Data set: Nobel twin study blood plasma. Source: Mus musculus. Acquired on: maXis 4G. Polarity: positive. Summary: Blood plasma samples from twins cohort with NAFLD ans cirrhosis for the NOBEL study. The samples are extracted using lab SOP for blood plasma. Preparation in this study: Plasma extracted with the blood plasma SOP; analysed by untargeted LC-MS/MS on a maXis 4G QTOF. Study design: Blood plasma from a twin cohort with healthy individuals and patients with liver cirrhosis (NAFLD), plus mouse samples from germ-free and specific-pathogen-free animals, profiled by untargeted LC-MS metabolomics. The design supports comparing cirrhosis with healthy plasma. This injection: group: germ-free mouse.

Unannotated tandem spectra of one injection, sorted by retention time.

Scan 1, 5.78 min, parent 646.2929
strong (>30%): 554.2456
medium (5-30%): 500.2102 518.2350 536.2354 555.2535 556.2398 572.2641
weak (<5%): 447.1758 501.2249 537.2283 557.2348 558.2493 562.2332 563.2498 644.0101

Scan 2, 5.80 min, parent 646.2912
strong (>30%): 554.2479 555.2504
medium (5-30%): 500.2124 502.2162 518.2168 534.2014 536.2303 537.2392 552.2058 553.2187 556.2484 557.2568 572.2588 644.0100
weak (<5%): 87.0464 198.8430 501.2087 524.1758 543.1906 582.2095 613.9606 644.2436

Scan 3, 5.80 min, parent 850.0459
strong (>30%): 807.9969
medium (5-30%): 145.0444 155.0009 187.1456 221.9465 227.9252 228.9153 371.9563 451.9565 500.2086 517.9730 520.2151 522.1841 528.0548 536.2611 554.2505 601.6998 639.1954 675.9805 693.9854 808.1356 808.9992

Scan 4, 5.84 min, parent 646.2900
strong (>30%): 554.2443
medium (5-30%): 129.1037 169.0835 343.1831 357.0655 500.2151 518.2206 534.1959 536.2315 552.2007 555.2407 558.2321 572.2515 633.0504 634.1884 644.2559 646.2891
weak (<5%): 143.0599 192.0791 324.1760 537.2399 546.7488

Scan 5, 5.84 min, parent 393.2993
strong (>30%): 393.2978
medium (5-30%): 124.0393 131.0004 154.0953 154.9464 168.0033 184.9904 192.0176 192.8758 211.0947 224.1490 230.9644 238.0642 251.1819 281.1737 301.0638 303.8737 318.9490 322.0660 347.1910 349.0050 372.8915

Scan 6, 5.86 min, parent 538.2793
strong (>30%): 148.0018 413.2632 484.2506 536.2305 538.2797
medium (5-30%): 217.0902 269.1954 273.1124 336.1238 349.1731 361.1248 377.2505 395.2534 480.1559 495.1139 501.2170 502.2530 503.2769 509.9848 518.2252 520.2663 536.2668

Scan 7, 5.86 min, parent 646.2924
strong (>30%): 518.2239 554.2465 555.2456
medium (5-30%): 124.0834 130.9958 179.1024 225.1614 276.9359 317.1552 394.2633 398.0701 500.2151 534.2004 536.2379 552.2095 553.2621 556.2613 563.2071 572.0841 572.2497 644.0053 644.2756

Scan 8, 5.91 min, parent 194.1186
strong (>30%): 107.9622 109.9628 138.0659 151.9482 164.9820 169.9630 194.1210
medium (5-30%): 99.0820 100.9958 108.9654 112.0844 135.0514 141.9737 152.0422 152.9518 153.9496 154.9527 158.0388 167.0274 170.9798 171.9658 172.9968

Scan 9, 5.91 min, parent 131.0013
strong (>30%): 121.9662
medium (5-30%): 82.9274 86.0964 88.0140 93.0223 97.0002 98.9838 99.0032 103.9353 103.9570 106.0308 106.9918 107.9422 108.0231 108.9184 109.9444 112.9935 113.9624 117.9480
weak (<5%): 80.9940

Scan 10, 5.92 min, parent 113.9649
strong (>30%): 91.0029 92.0023 113.9651
medium (5-30%): 81.9994 87.0067 90.9503 93.9565 100.0080 101.0030 107.9418

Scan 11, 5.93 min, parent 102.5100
strong (>30%): 79.0196 88.0244 97.0289
medium (5-30%): 91.0016
weak (<5%): 84.9426 98.0299

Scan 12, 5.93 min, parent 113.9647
strong (>30%): 91.0025 92.0022 113.9651
medium (5-30%): 81.9992 82.9953 83.9779 89.9365 90.0024 90.9497 100.0063 100.9433 101.0069 103.0123 109.0107 112.0163

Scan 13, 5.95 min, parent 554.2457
strong (>30%): 475.3404 554.2452
medium (5-30%): 159.1163 184.0732 199.1503 378.0802 379.2737 381.3109 395.2591 440.3471 466.2534 473.3250 476.3515 479.8804 494.5102 500.2087 501.2129 501.5362 502.3040 518.2330 521.3059 536.2339

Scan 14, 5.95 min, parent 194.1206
strong (>30%): 107.9602 138.0663 151.9473 153.9468 194.1191
medium (5-30%): 94.0670 109.9583 127.9595 131.0019 134.0497 135.0422 137.0483 148.9882 149.9851 152.9501 154.9402 162.0557 169.9588 170.9596 171.9621 173.9924 178.1399

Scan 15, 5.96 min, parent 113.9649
strong (>30%): 91.0022 113.9646
medium (5-30%): 81.9966 86.9956 87.9924 90.9491 91.9997 92.9994 94.9510 95.0909 100.0084 100.0306 100.9432 108.9634
weak (<5%): 98.8992

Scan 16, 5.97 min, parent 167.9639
strong (>30%): 84.9621 149.0145
medium (5-30%): 81.0708 102.9889 105.9654 109.1042 119.0087 125.9867 128.9678 131.0050 144.0014 144.0647 145.9951 149.0988 150.0721 154.9696 160.0579 162.0103 167.9631
weak (<5%): 144.9820

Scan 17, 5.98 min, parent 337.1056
strong (>30%): 337.1037
medium (5-30%): 100.0775 123.0434 157.0380 166.9737 168.9736 184.9912 201.0592 203.8508 209.0802 232.9988 257.2406 258.8987 260.8985 261.0607 266.1178 271.2093 276.9217 280.1212 281.2230 319.0772 335.1909

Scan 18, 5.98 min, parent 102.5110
strong (>30%): 79.0187 88.0240 97.0286
weak (<5%): 77.0174 79.0437 94.0118 100.0097

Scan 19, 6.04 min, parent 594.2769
strong (>30%): 594.2775
medium (5-30%): 555.2277 558.2527 559.2614 560.2739 576.2659 577.2692 578.2757 579.2811
weak (<5%): 184.0768 231.9994 432.2714 450.1870 520.1433 536.2353 540.2479 542.2590 546.2581 553.2231 556.2368 561.2713 573.2277

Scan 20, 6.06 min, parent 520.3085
strong (>30%): 95.0859 148.0049 159.1204 169.1066 185.1300 210.1333 239.1799 253.1917 265.1929 270.1939 291.2103 347.2779 348.2785 349.2903 367.2963 383.2918 401.3066 463.2669 481.2784 504.3163 507.5022 520.3104

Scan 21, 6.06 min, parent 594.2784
strong (>30%): 555.2318 594.2781
medium (5-30%): 133.0877 137.0597 184.0757 219.9195 327.1641 501.2126 515.2269 519.2062 528.2512 542.2570 550.1988 556.2296 558.2522 559.2649 560.2847 561.2692 573.2333 576.2679 577.2734 578.2680

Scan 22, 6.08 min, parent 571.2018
strong (>30%): 526.5045 571.2028
medium (5-30%): 123.1190 126.0259 199.0197 214.0449 228.8445 334.2405 369.2001 437.2311 445.1244 457.2459 487.2122 505.7788 520.2990 534.2225 535.1868 536.2947 553.1866 555.1891 569.1943 569.2682

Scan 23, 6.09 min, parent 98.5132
strong (>30%): 87.0047 96.0101
medium (5-30%): 77.9960 81.0641 82.0653 83.0009 88.0129 90.1178 97.0115

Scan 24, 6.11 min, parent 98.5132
strong (>30%): 87.0056 96.0112
medium (5-30%): 77.9996 79.0200 90.9877

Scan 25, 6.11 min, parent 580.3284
strong (>30%): 148.0041 544.3040 580.3244
medium (5-30%): 133.0934 393.3210 394.3169 418.3030 419.3044 429.3346 447.3438 487.5908 504.3313 522.3279 526.2966 527.3007 542.2947 545.3061 560.3046 562.3163 563.3173 565.6463 578.3060

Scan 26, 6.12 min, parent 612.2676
strong (>30%): 184.0790 558.2344 576.2394 610.2485 612.2634
medium (5-30%): 143.0891 329.0196 441.2041 538.1938 554.1941 556.2336 557.2305 559.2379 563.1847 565.2535 577.2523 578.2441 593.2458 594.2678 603.3109 609.2786 610.3115

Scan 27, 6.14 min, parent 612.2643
strong (>30%): 576.2441 612.2650
medium (5-30%): 164.9857 264.0226 343.1587 406.9885 418.2063 436.2683 437.2243 465.2404 483.5458 506.6022 531.1844 558.2288 559.2529 574.2333 577.2429 578.2490 592.2480 594.2470 599.2224 610.2732

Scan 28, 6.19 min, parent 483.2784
strong (>30%): 385.3098 386.3108 403.3193 462.2708 465.2784 483.2721
medium (5-30%): 121.1026 128.0740 143.0843 171.1131 173.1311 185.1329 186.1340 189.1285 206.0506 367.2977 412.6875 427.2969 444.3137 463.2857 464.2530 464.2790

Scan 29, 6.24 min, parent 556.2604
strong (>30%): 464.2797 502.2266 518.2028 519.2120 536.2116 537.2109 538.2474 554.2217 556.2631
medium (5-30%): 126.0227 339.2679 462.2749 482.1401 482.2986 516.1910 517.1925 520.2393 520.3158 522.3163 535.2045 539.2504 553.2961

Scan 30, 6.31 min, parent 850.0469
strong (>30%): 807.9946 809.0096
medium (5-30%): 166.0865 185.9476 242.9949 243.9045 245.9441 339.9327 360.9303 420.1044 472.2695 482.0140 511.7219 538.2861 545.9580 586.8879 617.1164 675.9754 697.1535 732.2169 754.1299 808.2629
